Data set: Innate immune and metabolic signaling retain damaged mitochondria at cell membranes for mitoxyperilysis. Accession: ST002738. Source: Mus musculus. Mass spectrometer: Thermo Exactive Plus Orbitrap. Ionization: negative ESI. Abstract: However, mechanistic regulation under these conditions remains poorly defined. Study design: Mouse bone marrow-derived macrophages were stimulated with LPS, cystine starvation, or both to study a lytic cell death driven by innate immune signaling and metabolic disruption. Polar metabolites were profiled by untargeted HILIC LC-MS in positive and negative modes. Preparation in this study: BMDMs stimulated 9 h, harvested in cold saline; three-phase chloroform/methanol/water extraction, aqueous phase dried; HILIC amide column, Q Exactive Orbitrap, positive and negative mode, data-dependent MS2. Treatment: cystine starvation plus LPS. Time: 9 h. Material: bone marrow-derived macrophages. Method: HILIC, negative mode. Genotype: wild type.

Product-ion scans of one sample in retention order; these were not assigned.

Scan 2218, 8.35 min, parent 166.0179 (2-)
Ion m/z      Abundance %
79.9570      8
80.9648      2
102.0559     2
106.9808     6
108.0455     40
120.0455     2
124.0075     3
136.0404     15
138.0561     100
164.0357     2
166.0181     81

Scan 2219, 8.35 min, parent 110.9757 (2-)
Ion m/z      Abundance %
67.0184      1
79.9570      9
80.9649      2
95.9343      1
95.9521      2
110.9757     100

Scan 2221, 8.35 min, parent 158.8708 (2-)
Ion m/z      Abundance %
71.0498      13
73.0291      1
87.0449      15
97.0658      2
99.9258      2
113.0974     3
114.9493     5
115.0400     2
115.0764     10
116.9285     11
123.9020     100
158.8710     6

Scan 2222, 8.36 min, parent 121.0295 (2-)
Ion m/z      Abundance %
93.0343      1
121.0295     100

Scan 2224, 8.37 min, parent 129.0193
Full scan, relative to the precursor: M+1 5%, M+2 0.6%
Ion m/z      Abundance %
85.0292      100
129.0194     11

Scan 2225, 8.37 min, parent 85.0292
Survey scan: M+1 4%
Ion m/z      Abundance %
84.9510      23
85.0292      100

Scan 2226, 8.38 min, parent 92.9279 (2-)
Ion m/z      Abundance %
77.9777      2
92.9279      100

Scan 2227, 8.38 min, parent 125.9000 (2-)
Ion m/z      Abundance %
56.9798      1
57.9751      1
125.8998     100

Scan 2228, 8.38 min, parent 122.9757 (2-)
Ion m/z      Abundance %
64.9697      2
78.9856      1
79.9570      60
94.9807      51
122.9758     100

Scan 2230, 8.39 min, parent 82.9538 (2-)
Ion m/z      Abundance %
66.9587      4
82.9539      100

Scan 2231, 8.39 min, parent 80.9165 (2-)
Ion m/z      Abundance %
80.9165      100
80.9648      4

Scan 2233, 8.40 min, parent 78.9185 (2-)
Ion m/z      Abundance %
63.9619      9
78.9185      100

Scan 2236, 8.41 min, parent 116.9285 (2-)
Ion m/z      Abundance %
59.0132      6
73.0291      1
99.9257      11
116.9285     100

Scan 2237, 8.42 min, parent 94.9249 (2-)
Ion m/z      Abundance %
67.0296      1
79.9570      13
94.9250      100

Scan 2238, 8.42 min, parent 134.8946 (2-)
Ion m/z      Abundance %
99.9257      1
134.8946     100

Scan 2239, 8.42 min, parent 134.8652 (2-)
Ion m/z      Abundance %
99.9257      1
134.8654     100

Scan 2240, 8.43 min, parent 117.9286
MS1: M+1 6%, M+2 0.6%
Ion m/z      Abundance %
59.0133      2
60.0166      1
100.9258     10
117.9287     100

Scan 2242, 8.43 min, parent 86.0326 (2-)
Ion m/z      Abundance %
51.5413      1
67.5176      2
80.6060      2
80.6230      2
82.8672      2
86.0326      100

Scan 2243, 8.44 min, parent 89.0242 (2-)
Ion m/z      Abundance %
53.8865      1
59.8576      1
60.9925      1
67.0807      1
73.2766      1
74.0179      1
76.0734      1
79.3525      1
79.5773      1
81.9030      1
84.7394      1
87.0212      1
89.0242      100
100.3852     1

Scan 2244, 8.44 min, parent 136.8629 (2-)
Ion m/z      Abundance %
78.9185      3
79.9570      4
93.0344      6
99.9258      1
136.8629     100

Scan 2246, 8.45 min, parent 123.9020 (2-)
Ion m/z      Abundance %
79.9570      1
123.9020     100

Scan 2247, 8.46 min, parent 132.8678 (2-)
Ion m/z      Abundance %
132.8679     100
132.9001     5

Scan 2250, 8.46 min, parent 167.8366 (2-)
Ion m/z      Abundance %
132.8679     100
167.8367     19

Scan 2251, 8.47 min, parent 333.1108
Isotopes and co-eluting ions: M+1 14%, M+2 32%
Ion m/z      Abundance %
53.0354      63
67.9494      58
74.0065      100
83.8906      59
94.9250      88
96.9222      98
107.8811     66
110.9799     75
111.8978     65
157.1086     67
232.7642     77
233.2850     73
255.1135     99

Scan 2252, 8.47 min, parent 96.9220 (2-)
Ion m/z      Abundance %
51.5532      1
53.3224      1
55.0183      8
55.1219      1
67.2435      1
70.6462      1
73.1165      1
81.9528      1
96.9220      100
106.5139     1

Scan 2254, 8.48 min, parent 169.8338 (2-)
Ion m/z      Abundance %
57.9750      1
58.0292      1
126.0925     13
132.8679     35
134.8654     100
143.0535     1
169.8341     29

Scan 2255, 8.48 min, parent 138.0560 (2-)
Ion m/z      Abundance %
66.0345      1
79.9570      1
80.9164      3
92.0505      1
94.9806      1
95.0501      1
108.0455     7
110.0609     1
111.9375     13
116.2305     1
120.0455     3
120.9601     4
123.0326     42
138.0561     100

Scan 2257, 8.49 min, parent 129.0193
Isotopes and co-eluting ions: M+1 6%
Ion m/z      Abundance %
85.0293      100
129.0193     12

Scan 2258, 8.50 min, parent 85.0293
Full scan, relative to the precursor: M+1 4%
Ion m/z      Abundance %
84.9510      20
85.0293      100

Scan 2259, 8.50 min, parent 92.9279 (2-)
Ion m/z      Abundance %
92.9279      100
93.0344      1
